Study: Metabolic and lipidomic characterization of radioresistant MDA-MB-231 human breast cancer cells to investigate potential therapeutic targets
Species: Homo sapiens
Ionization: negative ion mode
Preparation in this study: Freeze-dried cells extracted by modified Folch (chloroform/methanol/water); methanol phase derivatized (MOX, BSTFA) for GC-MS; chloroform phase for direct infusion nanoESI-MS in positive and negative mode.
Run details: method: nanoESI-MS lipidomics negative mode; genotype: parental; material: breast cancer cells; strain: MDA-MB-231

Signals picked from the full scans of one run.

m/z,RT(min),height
561.6,0.23,5.6e3
582.6,0.23,4.9e3
560.6,0.23,4.9e3
576.9,0.23,2.4e3
785.2,0.23,5.1e3
638.2,0.23,2.5e3
548.1,0.23,2.4e3
606.1,0.23,2.3e3
592.1,0.23,5.1e3
783.9,0.23,3.4e3
819.5,0.23,2.8e3
599.1,0.23,2.4e3
835.0,0.23,2.2e3
759.8,0.23,5.0e3
508.6,0.23,4.1e3
558.0,0.23,3.4e3
512.3,0.23,2.7e3
624.1,0.23,2.5e3
1061.7,0.23,2.3e3
648.2,0.23,2.1e3
626.5,0.23,2.1e3
888.6,0.23,3.7e3
719.6,0.23,2.5e3
776.4,0.23,2.2e3
631.4,0.23,2.1e3
886.8,0.24,5.2e3
578.4,0.24,4.7e3
557.0,0.24,4.3e3
577.3,0.24,2.6e3
745.6,0.24,2.5e3
537.8,0.24,4.6e3
836.6,0.24,3.7e3
833.5,0.24,3.2e3
533.2,0.24,2.7e3
633.0,0.24,2.7e3
581.8,0.24,2.5e3
777.6,0.24,2.2e3
757.8,0.24,3.8e3
550.5,0.24,2.6e3
791.5,0.24,2.4e3
597.8,0.24,2.4e3
597.5,0.24,2.1e3
538.5,0.24,4.1e3
549.0,0.24,2.4e3
1039.8,0.24,2.4e3
623.4,0.24,2.7e3
811.0,0.24,2.6e3
722.6,0.24,2.6e3
617.1,0.25,3.7e3
732.3,0.25,2.6e3
508.2,0.25,2.2e3
642.4,0.25,2.2e3
550.2,0.25,4.8e3
510.5,0.25,2.7e3
584.0,0.25,5.3e3
560.0,0.25,4.6e3
580.2,0.25,3.7e3
597.3,0.25,3.6e3
508.2,0.25,2.7e3
512.0,0.25,2.6e3
610.8,0.26,5.6e3
589.8,0.26,3.7e3
809.2,0.26,3.3e3
810.0,0.26,2.8e3
773.6,0.26,2.5e3
552.6,0.26,2.1e3
718.6,0.26,3.7e3
507.1,0.26,2.8e3
567.6,0.26,2.7e3
596.2,0.26,5.6e3
759.5,0.26,5.1e3
784.4,0.26,4.2e3
883.6,0.26,3.5e3
832.7,0.26,2.7e3
618.2,0.26,2.7e3
746.5,0.26,2.6e3
654.4,0.26,2.3e3
585.7,0.26,5.5e3
512.2,0.26,2.6e3
624.3,0.26,2.4e3
484.2,0.26,2.2e3
863.6,0.26,5.5e3
611.8,0.26,4.2e3
835.9,0.26,3.9e3
640.1,0.26,2.5e3
639.1,0.26,2.4e3
804.5,0.26,2.2e3
648.1,0.26,2.1e3
836.5,0.27,3.9e3
551.1,0.27,3.3e3
622.2,0.27,2.5e3
579.7,0.27,2.3e3
1012.5,0.27,2.3e3
641.1,0.27,2.2e3
636.3,0.27,2.2e3
556.1,0.27,2.1e3
630.2,0.27,2.8e3
745.5,0.27,2.3e3
810.0,0.27,3.6e3
784.1,0.27,3.3e3
